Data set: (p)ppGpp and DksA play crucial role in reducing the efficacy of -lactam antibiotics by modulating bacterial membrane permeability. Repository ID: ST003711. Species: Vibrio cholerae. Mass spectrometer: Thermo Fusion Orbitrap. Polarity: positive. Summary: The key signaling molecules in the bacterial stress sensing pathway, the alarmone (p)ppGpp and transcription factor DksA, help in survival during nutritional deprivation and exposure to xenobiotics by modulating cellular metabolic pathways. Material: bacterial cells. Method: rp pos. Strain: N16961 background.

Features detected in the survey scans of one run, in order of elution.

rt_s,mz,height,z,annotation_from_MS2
681,427.3895,7.1e4,-,
681,509.4050,6.7e4,1,
681,394.3529,6.2e4,1,
681,421.3525,5.9e4,1,
683,540.5353,6.0e6,1,C34H70NO3+
683,662.4756,7.5e5,1,
685,612.5927,1.5e5,1,C38H78NO4+
685,356.3524,1.3e5,1,C22H46NO2+
687,256.2635,4.0e5,1,
687,511.3031,1.6e5,1,
687,493.2926,1.1e5,1,
687,533.2851,6.4e4,-,
687,410.4721,6.1e4,1,
688,353.2663,1.3e6,1,
688,313.2738,1.1e6,1,C19H37O3+
688,427.3031,3.1e5,-,
688,331.2843,2.8e5,1,
688,387.3105,1.8e5,1,
688,415.2368,1.6e5,-,
688,422.3477,1.1e5,-,
688,399.2592,6.7e4,-,
688,405.3212,6.2e4,-,
688,542.8767,5.8e4,-,
690,494.3241,2.0e5,1,
690,336.3261,6.2e4,-,
692,568.5666,5.6e6,1,C36H74NO3+
692,259.2057,1.8e5,1,C18H27O+
692,625.5514,6.2e4,1,
694,369.7497,1.6e5,2,
694,87.0806,1.1e5,1,C5H11O+
694,385.7246,7.2e4,2,
695,101.0962,1.7e5,-,
695,735.4956,1.3e5,2,
697,738.5043,6.1e5,1,C39H74NO8P [M+Na]+
697,228.2322,2.8e5,1,C14H30NO+
697,339.1843,2.6e5,1,
697,504.8507,1.7e5,2,
699,552.4138,5.5e4,-,
701,716.5228,1.6e7,1,PE 34:2; C39H74NO8P [M+H]+
701,678.5068,1.4e5,1,PE 31:0; C36H72NO8P [M+H]+
701,355.0374,6.7e4,-,
701,634.4440,6.7e4,1,
701,351.5086,6.6e4,-,
703,353.2664,3.1e7,1,
703,331.2845,7.9e6,1,
703,683.5434,6.9e6,1,
703,348.3111,5.1e6,1,MG 16:0; C19H38O4 [M+NH4]+
703,313.2738,2.7e6,1,C19H37O3+
703,415.2368,1.7e6,1,
703,515.3964,1.2e6,2,
703,369.2402,9.3e5,1,
703,680.5347,7.8e5,2,
703,391.2843,5.5e5,1,
703,708.0154,5.1e5,2,
703,745.5136,5.0e5,1,
703,413.2663,4.1e5,1,
703,399.2592,3.8e5,1,
703,282.2792,2.9e5,1,
703,507.4076,2.4e5,2,
703,431.2092,2.1e5,1,
703,575.5034,2.1e5,1,
703,743.5433,1.9e5,1,
703,350.2579,1.7e5,2,
703,407.2749,1.5e5,1,
703,577.5195,1.1e5,-,
703,730.5387,1.1e5,1,
703,729.5360,9.7e4,-,
703,239.2370,8.5e4,-,
703,700.0266,8.0e4,2,
703,271.2632,7.7e4,-,
703,695.0072,7.7e4,2,
703,523.8840,6.2e4,-,
703,716.0013,6.1e4,-,
703,376.3419,5.7e4,-,
703,439.2034,5.6e4,-,
704,542.8769,3.0e5,2,
704,534.8882,6.2e4,2,
706,529.8691,7.3e4,2,
708,743.4831,3.4e5,1,C38H73O10P [M+Na]+
708,721.5012,3.0e5,1,C38H73O10P [M+H]+
708,738.5276,2.1e5,1,C38H73O10P [M+NH4]+
708,523.4721,1.6e5,1,C33H64O5 [M+H-H2O]+
708,769.4991,1.1e5,1,C40H75O10P [M+Na]+
708,717.4688,6.8e4,-,
708,771.5159,5.9e4,1,
709,377.7385,8.3e5,2,
709,364.7306,2.5e5,2,
709,747.5172,1.3e5,1,C40H76O10P+
709,369.7497,1.2e5,2,
709,735.4959,9.2e4,2,
709,764.5436,7.4e4,1,
709,749.5338,6.1e4,1,
709,457.3500,5.9e4,1,
709,166.9849,5.7e4,-,
711,378.7467,2.6e5,2,
711,712.4890,1.2e5,1,
713,759.4474,1.0e5,1,
718,101.0085,5.4e4,-,
720,116.9861,1.3e6,1,
720,149.0123,5.3e5,-,
